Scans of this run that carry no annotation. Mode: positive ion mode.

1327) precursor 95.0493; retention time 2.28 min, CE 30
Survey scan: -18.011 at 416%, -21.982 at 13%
TALL [>33%]: m/z 67.054 95.050

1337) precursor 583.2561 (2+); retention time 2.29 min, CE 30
TALL [>33%]: m/z 583.256
MEDIUM [8-33%]: m/z 297.124 343.130
SHORT [<8%]: m/z 145.807 238.111 251.118 283.109 299.139 402.181 495.204 509.218 523.233 524.242 553.210 555.223 565.246 566.230 568.232

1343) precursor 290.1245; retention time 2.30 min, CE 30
TALL [>33%]: m/z 290.270
MEDIUM [8-33%]: m/z 290.105
SHORT [<8%]: m/z 290.140 295.861 963.239

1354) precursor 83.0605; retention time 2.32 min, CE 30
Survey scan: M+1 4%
TALL [>33%]: m/z 83.061
SHORT [<8%]: m/z 56.050

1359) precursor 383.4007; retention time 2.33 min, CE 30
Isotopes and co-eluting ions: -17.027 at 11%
TALL [>33%]: m/z 61.982 92.086 188.072

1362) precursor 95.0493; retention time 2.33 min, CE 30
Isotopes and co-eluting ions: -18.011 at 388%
TALL [>33%]: m/z 95.049
MEDIUM [8-33%]: m/z 67.054

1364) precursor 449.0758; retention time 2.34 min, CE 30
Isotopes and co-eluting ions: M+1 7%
TALL [>33%]: m/z 163.039
MEDIUM [8-33%]: m/z 242.996
SHORT [<8%]: m/z 145.028

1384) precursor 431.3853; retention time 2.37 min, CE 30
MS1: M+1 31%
TALL [>33%]: m/z 81.070 83.086 86.070 95.086 109.102 173.132 174.220 235.110 298.000

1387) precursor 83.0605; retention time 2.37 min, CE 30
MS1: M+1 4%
TALL [>33%]: m/z 83.061
SHORT [<8%]: m/z 56.050

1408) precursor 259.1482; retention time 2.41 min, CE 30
TALL [>33%]: m/z 64.404 79.675 92.664 113.228 123.327 142.123 169.652 184.048

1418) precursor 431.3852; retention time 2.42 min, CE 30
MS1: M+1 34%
TALL [>33%]: m/z 69.070 81.070 83.085 95.086 130.113 147.045 175.150 201.063

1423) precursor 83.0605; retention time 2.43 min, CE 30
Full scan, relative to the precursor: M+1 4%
TALL [>33%]: m/z 83.061
SHORT [<8%]: m/z 56.050

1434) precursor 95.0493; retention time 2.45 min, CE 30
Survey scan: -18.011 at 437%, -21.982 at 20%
TALL [>33%]: m/z 95.049
MEDIUM [8-33%]: m/z 67.054

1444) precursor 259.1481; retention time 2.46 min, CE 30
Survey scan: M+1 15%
TALL [>33%]: m/z 77.102 246.380 259.152

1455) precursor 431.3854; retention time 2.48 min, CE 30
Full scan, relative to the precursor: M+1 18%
TALL [>33%]: m/z 81.070 83.086 95.085 175.147 193.158 228.197 312.301

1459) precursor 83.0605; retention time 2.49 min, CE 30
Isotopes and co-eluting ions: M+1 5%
TALL [>33%]: m/z 83.061
SHORT [<8%]: m/z 56.050

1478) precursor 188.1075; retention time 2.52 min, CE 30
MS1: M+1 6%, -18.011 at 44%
TALL [>33%]: m/z 188.108
SHORT [<8%]: m/z 188.139 188.146

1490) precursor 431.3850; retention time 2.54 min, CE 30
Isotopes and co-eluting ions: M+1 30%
TALL [>33%]: m/z 67.055 81.070 85.040 95.086 199.981 312.299
MEDIUM [8-33%]: m/z 83.086 228.196 428.396

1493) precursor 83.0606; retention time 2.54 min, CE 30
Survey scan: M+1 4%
TALL [>33%]: m/z 83.061
SHORT [<8%]: m/z 56.050

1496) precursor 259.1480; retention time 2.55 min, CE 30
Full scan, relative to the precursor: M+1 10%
TALL [>33%]: m/z 51.947 65.816 67.111 93.577 129.759 142.122 147.520 232.456 242.583

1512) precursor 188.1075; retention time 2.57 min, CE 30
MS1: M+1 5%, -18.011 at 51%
TALL [>33%]: m/z 188.107
SHORT [<8%]: m/z 164.991

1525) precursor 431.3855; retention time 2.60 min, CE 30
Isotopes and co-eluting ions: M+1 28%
TALL [>33%]: m/z 81.070 83.085 88.890 126.085 163.148 228.196

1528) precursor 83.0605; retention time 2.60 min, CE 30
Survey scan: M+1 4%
TALL [>33%]: m/z 83.061
SHORT [<8%]: m/z 56.050

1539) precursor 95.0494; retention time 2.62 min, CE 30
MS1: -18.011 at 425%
TALL [>33%]: m/z 95.049
MEDIUM [8-33%]: m/z 67.055

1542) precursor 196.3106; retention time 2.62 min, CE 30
TALL [>33%]: m/z 81.070 84.045 95.086

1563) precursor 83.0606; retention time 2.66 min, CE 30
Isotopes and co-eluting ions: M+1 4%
TALL [>33%]: m/z 83.061
SHORT [<8%]: m/z 56.050

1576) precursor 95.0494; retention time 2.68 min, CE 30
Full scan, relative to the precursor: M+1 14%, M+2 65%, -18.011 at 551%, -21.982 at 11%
TALL [>33%]: m/z 95.049
MEDIUM [8-33%]: m/z 67.055

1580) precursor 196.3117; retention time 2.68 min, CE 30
TALL [>33%]: m/z 81.070 84.045 95.086

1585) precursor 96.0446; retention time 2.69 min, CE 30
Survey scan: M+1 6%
TALL [>33%]: m/z 96.045
MEDIUM [8-33%]: m/z 79.042

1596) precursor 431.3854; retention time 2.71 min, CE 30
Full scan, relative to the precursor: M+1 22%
TALL [>33%]: m/z 55.055 81.070 83.086 95.086 107.086 159.141 376.911

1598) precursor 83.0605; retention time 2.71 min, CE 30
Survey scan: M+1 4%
TALL [>33%]: m/z 83.061
SHORT [<8%]: m/z 56.050

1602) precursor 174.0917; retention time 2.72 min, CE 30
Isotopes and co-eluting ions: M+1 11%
TALL [>33%]: m/z 174.092
SHORT [<8%]: m/z 174.127 174.186

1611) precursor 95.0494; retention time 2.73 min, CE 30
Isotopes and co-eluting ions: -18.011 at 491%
TALL [>33%]: m/z 67.054 95.049

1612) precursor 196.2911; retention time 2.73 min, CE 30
TALL [>33%]: m/z 81.070 84.045 95.086

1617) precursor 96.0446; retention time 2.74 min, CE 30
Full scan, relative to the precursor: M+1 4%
TALL [>33%]: m/z 96.045
MEDIUM [8-33%]: m/z 79.042

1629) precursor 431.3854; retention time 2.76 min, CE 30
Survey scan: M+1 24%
TALL [>33%]: m/z 81.070 95.086 107.086 109.102 198.843 228.198

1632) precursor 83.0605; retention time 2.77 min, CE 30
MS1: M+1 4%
TALL [>33%]: m/z 83.061
SHORT [<8%]: m/z 56.050

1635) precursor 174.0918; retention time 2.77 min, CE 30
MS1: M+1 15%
TALL [>33%]: m/z 174.092
SHORT [<8%]: m/z 174.126

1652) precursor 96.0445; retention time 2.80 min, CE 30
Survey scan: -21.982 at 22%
TALL [>33%]: m/z 96.045
MEDIUM [8-33%]: m/z 79.042

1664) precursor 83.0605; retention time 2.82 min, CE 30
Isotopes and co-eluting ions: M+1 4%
TALL [>33%]: m/z 83.061
SHORT [<8%]: m/z 56.050

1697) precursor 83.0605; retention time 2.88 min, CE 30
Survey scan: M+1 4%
TALL [>33%]: m/z 83.061
SHORT [<8%]: m/z 56.050

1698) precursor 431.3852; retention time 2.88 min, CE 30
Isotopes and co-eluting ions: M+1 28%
TALL [>33%]: m/z 64.917 81.070 93.070 95.086 198.966

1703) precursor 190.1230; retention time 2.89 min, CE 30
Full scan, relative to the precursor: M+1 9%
TALL [>33%]: m/z 190.123
SHORT [<8%]: m/z 86.061 163.856

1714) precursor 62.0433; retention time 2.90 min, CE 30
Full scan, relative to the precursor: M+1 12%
TALL [>33%]: m/z 62.037 62.043

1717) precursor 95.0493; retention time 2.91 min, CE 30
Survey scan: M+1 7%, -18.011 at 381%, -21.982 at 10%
TALL [>33%]: m/z 67.055 95.049

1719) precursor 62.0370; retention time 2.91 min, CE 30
TALL [>33%]: m/z 62.037 62.043

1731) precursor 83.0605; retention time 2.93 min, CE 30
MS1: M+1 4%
TALL [>33%]: m/z 83.061
SHORT [<8%]: m/z 56.050

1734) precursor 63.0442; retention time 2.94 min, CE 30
TALL [>33%]: m/z 63.044
SHORT [<8%]: m/z 50.724

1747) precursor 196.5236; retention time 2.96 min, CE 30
TALL [>33%]: m/z 81.070 84.045 95.086

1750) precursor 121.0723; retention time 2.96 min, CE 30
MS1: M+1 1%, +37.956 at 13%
TALL [>33%]: m/z 61.040

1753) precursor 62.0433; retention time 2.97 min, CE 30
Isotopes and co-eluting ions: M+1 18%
TALL [>33%]: m/z 62.037 62.043

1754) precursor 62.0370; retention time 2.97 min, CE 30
TALL [>33%]: m/z 62.037 62.043

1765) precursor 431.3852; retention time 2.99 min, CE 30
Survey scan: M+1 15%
TALL [>33%]: m/z 50.042 81.070 379.857 413.290

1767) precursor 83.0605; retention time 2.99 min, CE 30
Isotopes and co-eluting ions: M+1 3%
TALL [>33%]: m/z 83.061
SHORT [<8%]: m/z 56.050

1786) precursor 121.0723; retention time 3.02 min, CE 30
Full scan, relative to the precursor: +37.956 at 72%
TALL [>33%]: m/z 67.392

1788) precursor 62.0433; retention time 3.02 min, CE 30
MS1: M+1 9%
TALL [>33%]: m/z 62.043
SHORT [<8%]: m/z 57.182

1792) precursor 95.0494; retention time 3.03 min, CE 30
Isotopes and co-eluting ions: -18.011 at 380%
TALL [>33%]: m/z 67.054 95.049

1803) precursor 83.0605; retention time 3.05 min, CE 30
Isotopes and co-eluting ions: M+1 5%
TALL [>33%]: m/z 83.061
SHORT [<8%]: m/z 56.050

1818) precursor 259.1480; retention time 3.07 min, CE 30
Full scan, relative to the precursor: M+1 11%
TALL [>33%]: m/z 52.795 56.621 94.721 101.483 193.050 214.107

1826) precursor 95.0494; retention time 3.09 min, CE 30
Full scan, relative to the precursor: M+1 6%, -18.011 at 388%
TALL [>33%]: m/z 67.055 95.049

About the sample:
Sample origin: Homo sapiens
Acquired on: Thermo Q Exactive Plus Orbitrap
Method: HILIC, positive mode
Time: time point 4
Material: jejunum lumen supernatant
Sample: factor: Time point 4
Dataset: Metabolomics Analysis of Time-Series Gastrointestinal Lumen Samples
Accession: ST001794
